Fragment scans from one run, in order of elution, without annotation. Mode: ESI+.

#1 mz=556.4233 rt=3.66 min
1. 133.0644[49]
2. 133.0847[21]
3. 177.0898[548]
4. 355.1061[17]
5. 355.3646[28]
6. 371.2027[48]
7. 371.2227[135]
8. 539.3848[24]
9. 539.4215[50]
10. 556.4244[999]

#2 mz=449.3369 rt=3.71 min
1. 59.0620[999]
2. 383.3287[23]
3. 423.3444[532]
4. 449.3345[573]

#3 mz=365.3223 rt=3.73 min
1. 221.1403[17]
2. 222.1268[34]
3. 298.3089[85]
4. 299.3090[63]
5. 341.3043[118]
6. 342.1030[58]
7. 359.2044[123]
8. 359.2498[22]
9. 359.3117[43]
10. 365.3225[999]

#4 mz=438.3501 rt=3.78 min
1. 149.0218[844]
2. 239.1447[156]
3. 279.1614[120]
4. 391.2833[875]
5. 397.2859[117]
6. 413.2661[961]
7. 415.3034[109]
8. 436.3413[999]
9. 436.3745[108]
10. 438.3474[232]

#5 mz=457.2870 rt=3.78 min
1. 239.1465[327]
2. 373.2613[271]
3. 391.2850[493]
4. 397.2908[172]
5. 401.2217[221]
6. 413.2656[888]
7. 415.3031[203]
8. 436.3367[703]
9. 438.3394[249]
10. 457.2820[999]

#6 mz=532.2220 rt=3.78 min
1. 147.0191[92]
2. 165.0299[135]
3. 361.0900[176]
4. 391.2902[145]
5. 401.2266[166]
6. 413.2792[101]
7. 417.1568[759]
8. 436.3402[190]
9. 457.2917[305]
10. 532.2211[999]

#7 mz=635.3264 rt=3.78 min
1. 219.1737[137]
2. 279.1132[140]
3. 361.0900[129]
4. 413.2717[121]
5. 417.1570[659]
6. 467.1331[153]
7. 523.1954[161]
8. 532.2202[543]
9. 579.2545[130]
10. 635.3206[999]

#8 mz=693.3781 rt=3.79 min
1. 59.0614[69]
2. 177.0909[222]
3. 459.2604[81]
4. 579.2552[35]
5. 598.4323[54]
6. 633.2908[43]
7. 635.3244[51]
8. 658.3089[425]
9. 658.4879[999]
10. 693.3771[756]

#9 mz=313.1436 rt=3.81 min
1. 91.0550[580]
2. 144.9530[33]
3. 149.0221[999]
4. 170.0766[36]
5. 205.0849[251]
6. 212.0997[40]
7. 242.9332[32]
8. 256.2673[45]
9. 257.2669[125]
10. 307.9597[73]

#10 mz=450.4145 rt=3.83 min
1. 59.0621[999]
2. 60.0652[109]
3. 60.0830[187]
4. 151.0960[215]
5. 347.3141[891]
6. 391.2823[107]
7. 429.2390[372]
8. 429.3205[92]
9. 433.3849[289]
10. 450.4110[214]

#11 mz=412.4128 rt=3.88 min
1. 87.0448[29]
2. 151.1468[21]
3. 341.0902[58]
4. 358.3084[999]
5. 395.2622[98]
6. 395.3877[490]
7. 412.4131[57]

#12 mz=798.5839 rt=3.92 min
1. 149.0223[216]
2. 167.0328[72]
3. 261.1469[25]
4. 279.1582[92]
5. 391.2830[999]
6. 798.5779[110]

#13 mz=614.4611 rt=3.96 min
1. 133.0639[32]
2. 177.0900[422]
3. 279.2323[55]
4. 415.2318[70]
5. 523.4469[19]
6. 541.4555[40]
7. 559.4694[295]
8. 576.4949[131]
9. 597.4562[16]
10. 614.4605[999]

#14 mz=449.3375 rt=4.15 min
1. 59.0625[999]
2. 149.0225[113]
3. 150.0264[112]
4. 151.0276[47]
5. 393.2870[132]
6. 449.3362[473]

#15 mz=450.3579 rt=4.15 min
1. 59.0628[999]
2. 60.0653[119]
3. 60.0817[144]
4. 149.0221[107]
5. 391.2829[73]
6. 393.2954[33]
7. 414.3558[23]
8. 433.3300[29]

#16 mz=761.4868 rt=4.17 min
1. 184.0722[40]
2. 219.1737[999]
3. 363.1736[65]
4. 475.2911[97]
5. 478.3848[63]
6. 492.3262[48]
7. 492.4056[176]
8. 701.3968[69]
9. 744.4520[86]
10. 761.4805[830]

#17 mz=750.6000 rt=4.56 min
1. 360.3232[338]
2. 413.2654[999]
3. 697.6544[22]
4. 750.5970[169]

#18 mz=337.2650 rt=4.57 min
1. 59.0530[629]
2. 69.0698[680]
3. 135.1130[317]
4. 149.1312[999]
5. 321.3105[978]

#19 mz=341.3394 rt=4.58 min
1. 138.1313[81]
2. 249.1862[102]
3. 255.2484[97]
4. 256.2470[79]
5. 298.3010[78]
6. 305.3104[449]
7. 306.3112[194]
8. 323.3210[999]
9. 324.3260[241]
10. 339.2650[139]

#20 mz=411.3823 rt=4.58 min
1. 67.0563[175]
2. 109.1011[999]
3. 127.1120[234]
4. 267.2682[55]
5. 324.3245[54]
6. 340.3462[188]
7. 341.0923[144]
8. 341.3515[392]
9. 393.3745[227]
10. 411.3829[909]

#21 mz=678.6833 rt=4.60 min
1. 322.3169[102]
2. 323.3205[95]
3. 338.3421[340]
4. 339.3440[905]
5. 340.3485[999]
6. 341.0929[77]
7. 341.3513[380]
8. 643.2905[128]
9. 673.5226[121]
10. 678.6837[983]

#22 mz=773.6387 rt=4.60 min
1. 338.3407[62]
2. 339.3445[169]
3. 340.3471[160]
4. 341.3519[60]
5. 394.2978[76]
6. 435.4010[37]
7. 436.3087[999]
8. 454.3196[44]
9. 678.6836[187]
10. 773.6453[539]

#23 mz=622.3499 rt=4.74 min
1. 223.0523[162]
2. 279.1154[137]
3. 280.1185[111]
4. 336.1815[144]
5. 453.1237[155]
6. 454.1276[263]
7. 509.1864[351]
8. 510.1900[999]
9. 565.2484[117]
10. 566.2520[711]

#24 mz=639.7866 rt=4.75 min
1. 223.0524[84]
2. 453.1238[69]
3. 454.1272[124]
4. 509.1861[159]
5. 510.1895[512]
6. 511.1915[82]
7. 566.2518[357]
8. 567.2548[75]
9. 622.3122[999]
10. 623.3185[460]

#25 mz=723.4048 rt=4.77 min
1. 102.1283[334]
2. 103.1314[61]
3. 433.1525[24]
4. 509.1827[78]
5. 510.1873[57]
6. 565.2473[36]
7. 566.2483[53]
8. 621.3081[598]
9. 622.3121[999]

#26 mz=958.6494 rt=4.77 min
1. 335.1775[22]
2. 509.1850[79]
3. 565.2467[89]
4. 621.3096[999]
5. 622.3137[142]
6. 723.4329[236]
7. 958.6451[481]

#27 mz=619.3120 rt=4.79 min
1. 223.0510[194]
2. 241.0621[79]
3. 271.2039[55]
4. 279.1123[128]
5. 297.1254[34]
6. 335.1755[42]
7. 397.0594[63]
8. 453.1205[252]
9. 509.1829[925]
10. 565.2449[999]

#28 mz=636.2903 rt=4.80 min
1. 271.2133[59]
2. 335.1785[79]
3. 453.1305[181]
4. 509.1843[493]
5. 565.2385[679]
6. 619.1750[93]
7. 619.2924[648]
8. 619.3664[104]
9. 619.4437[104]
10. 621.3075[999]

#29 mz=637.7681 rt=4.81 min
1. 223.0513[62]
2. 271.2050[65]
3. 279.1142[80]
4. 335.1767[105]
5. 397.0591[26]
6. 453.1213[129]
7. 509.1826[382]
8. 565.2456[371]
9. 621.3063[999]
10. 622.9349[32]

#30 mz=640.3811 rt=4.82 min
1. 336.1793[27]
2. 454.1239[36]
3. 455.1272[43]
4. 509.1826[32]
5. 510.1871[113]
6. 511.1896[211]
7. 566.2490[50]
8. 567.2523[193]
9. 622.3116[58]
10. 623.3128[999]

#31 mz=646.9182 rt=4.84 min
1. 253.1947[102]
2. 254.2025[70]
3. 325.2523[59]
4. 335.2361[104]
5. 353.2459[792]
6. 371.2564[997]
7. 372.2564[60]
8. 389.2679[999]
9. 611.5020[99]
10. 629.5079[80]

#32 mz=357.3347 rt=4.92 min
1. 267.2682[69]
2. 339.3232[232]
3. 340.3049[31]
4. 340.3557[84]
5. 340.3765[24]
6. 350.2048[40]
7. 350.3414[999]

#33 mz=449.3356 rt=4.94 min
1. 59.0620[999]
2. 149.0233[248]
3. 167.0338[48]
4. 275.1738[27]
5. 279.1637[94]
6. 391.2834[452]
7. 419.3156[110]
8. 436.2528[29]
9. 436.3434[471]
10. 449.3369[531]

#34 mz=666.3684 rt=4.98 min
1. 458.4184[18]
2. 509.1834[32]
3. 565.2481[32]
4. 621.3069[389]
5. 626.4128[64]
6. 643.2890[799]
7. 643.4443[20]
8. 666.3673[999]

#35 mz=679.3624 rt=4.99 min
1. 59.0623[143]
2. 433.1511[6]
3. 453.1194[6]
4. 509.1832[18]
5. 565.2437[18]
6. 621.3101[173]
7. 643.2922[92]
8. 666.3664[252]
9. 677.1967[9]
10. 679.3607[999]

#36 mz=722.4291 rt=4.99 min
1. 102.1278[152]
2. 621.3075[71]
3. 666.3615[71]
4. 679.3620[999]
5. 722.4285[549]

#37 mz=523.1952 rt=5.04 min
1. 147.0208[80]
2. 165.0313[121]
3. 210.9906[60]
4. 361.0979[127]
5. 383.3309[809]
6. 417.1585[999]
7. 418.1565[60]
8. 419.1653[129]
9. 441.2993[96]
10. 523.1959[876]

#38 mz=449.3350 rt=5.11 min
1. 59.0619[999]
2. 425.2042[20]
3. 425.3379[573]
4. 449.3361[571]

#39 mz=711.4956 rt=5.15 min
1. 59.0622[58]
2. 184.0725[302]
3. 616.1865[20]
4. 657.5294[18]
5. 675.4229[50]
6. 675.5407[862]
7. 711.4940[999]

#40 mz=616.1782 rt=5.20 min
1. 184.0724[121]
2. 417.1601[30]
3. 557.1584[73]
4. 590.4453[86]
5. 608.4623[999]
6. 616.1732[659]

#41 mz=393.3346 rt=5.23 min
1. 149.0221[530]
2. 150.0251[600]
3. 151.0271[392]
4. 167.0324[69]
5. 168.0370[99]
6. 169.0398[72]
7. 281.1635[65]
8. 352.3581[110]
9. 353.3569[409]
10. 393.3324[999]

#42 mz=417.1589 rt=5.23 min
1. 147.1158[72]
2. 149.0221[158]
3. 150.0275[258]
4. 151.0293[108]
5. 210.0796[77]
6. 353.3584[57]
7. 361.0911[74]
8. 393.2916[240]
9. 393.3365[556]
10. 417.1571[999]

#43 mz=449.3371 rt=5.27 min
1. 59.0620[999]
2. 59.0908[26]
3. 383.3309[679]
4. 449.3356[552]

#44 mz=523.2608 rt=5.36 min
1. 107.0488[50]
2. 131.0486[22]
3. 131.0847[71]
4. 144.0554[29]
5. 159.0200[91]
6. 159.0798[448]
7. 215.0827[74]
8. 253.1227[57]
9. 395.3483[121]
10. 523.2596[999]

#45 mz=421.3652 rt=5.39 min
1. 135.1245[26]
2. 268.2590[27]
3. 279.0903[56]
4. 331.3322[98]
5. 340.3593[153]
6. 349.3434[189]
7. 362.3366[96]
8. 366.3721[999]
9. 421.3622[695]

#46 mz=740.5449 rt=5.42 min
1. 88.1128[108]
2. 653.4347[17]
3. 698.5044[13]
4. 711.4915[404]
5. 738.1862[9]
6. 740.5435[999]

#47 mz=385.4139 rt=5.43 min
1. 55.0558[74]
2. 122.1020[44]
3. 149.0237[421]
4. 250.1428[126]
5. 333.3470[182]
6. 340.3578[110]
7. 367.4063[77]
8. 368.2743[211]
9. 368.3774[999]
10. 385.4158[392]

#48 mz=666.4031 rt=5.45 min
1. 415.1737[22]
2. 509.1831[25]
3. 621.3456[999]
4. 643.3244[369]
5. 649.3300[35]
6. 653.3972[25]
7. 653.4385[249]

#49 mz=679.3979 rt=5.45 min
1. 59.0619[102]
2. 340.3557[122]
3. 415.1877[58]
4. 621.3414[999]
5. 643.2903[55]
6. 643.3273[128]
7. 653.4338[136]
8. 666.3664[154]
9. 666.4002[56]
10. 679.3906[675]

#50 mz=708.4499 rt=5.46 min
1. 88.1121[120]
2. 184.0726[448]
3. 621.3228[22]
4. 621.3448[61]
5. 679.3901[76]
6. 701.5571[999]
7. 708.4403[482]

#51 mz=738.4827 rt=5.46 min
1. 88.1118[63]
2. 184.0728[64]
3. 621.3489[179]
4. 632.3320[23]
5. 679.3961[48]
6. 701.5563[718]
7. 708.4346[999]
8. 708.5468[64]
9. 721.4410[30]
10. 738.4870[586]

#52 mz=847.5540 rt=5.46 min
1. 219.1738[133]
2. 552.3431[141]
3. 575.5022[797]
4. 701.5627[111]
5. 708.4152[93]
6. 738.4792[188]
7. 764.4339[84]
8. 764.5393[116]
9. 770.5156[178]
10. 847.5527[999]

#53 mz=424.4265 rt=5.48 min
1. 59.0621[744]
2. 239.1484[101]
3. 371.3122[33]
4. 388.2570[44]
5. 388.3534[999]
6. 407.3192[50]
7. 407.3653[30]
8. 424.4240[163]

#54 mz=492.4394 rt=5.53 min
1. 102.1278[387]
2. 149.0220[89]
3. 165.0906[149]
4. 352.3609[86]
5. 363.1718[147]
6. 429.3708[999]
7. 431.3767[419]
8. 447.3463[395]
9. 475.2961[130]
10. 492.4397[846]

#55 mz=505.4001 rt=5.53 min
1. 59.0623[980]
2. 165.0885[58]
3. 363.1707[58]
4. 429.3719[806]
5. 431.3817[67]
6. 447.3445[303]
7. 475.2860[65]
8. 492.4054[572]
9. 492.4371[538]
10. 505.3979[999]

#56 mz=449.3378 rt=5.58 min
1. 59.0627[999]
2. 149.0224[291]
3. 165.0897[71]
4. 289.1781[122]
5. 413.2716[94]
6. 427.3724[131]
7. 429.3661[141]
8. 447.2886[78]
9. 447.3448[594]
10. 447.3781[198]

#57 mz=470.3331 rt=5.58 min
1. 307.1852[32]
2. 427.3817[32]
3. 429.3686[70]
4. 431.3767[32]
5. 447.2438[26]
6. 447.2975[49]
7. 447.3498[131]
8. 449.3564[543]
9. 453.3067[82]
10. 470.3340[999]

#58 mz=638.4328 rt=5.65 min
1. 88.1119[239]
2. 327.0766[124]
3. 383.1374[270]
4. 439.2017[716]
5. 495.2640[428]
6. 509.1829[130]
7. 551.3263[999]
8. 565.2487[100]
9. 621.3082[752]
10. 638.4300[625]

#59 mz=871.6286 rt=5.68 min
1. 88.0762[24]
2. 88.1126[144]
3. 219.1726[42]
4. 829.5806[830]
5. 871.6159[999]

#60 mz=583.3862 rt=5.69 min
1. 219.1732[933]
2. 228.0962[22]
3. 251.0494[27]
4. 327.0759[291]
5. 383.1385[399]
6. 439.2006[919]
7. 469.3323[43]
8. 495.2636[632]
9. 551.3251[999]
10. 583.3832[711]

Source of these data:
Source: Mus musculus
Treatment: maternal control diet, no BPA
Material: plasma
Time: 10 months
Data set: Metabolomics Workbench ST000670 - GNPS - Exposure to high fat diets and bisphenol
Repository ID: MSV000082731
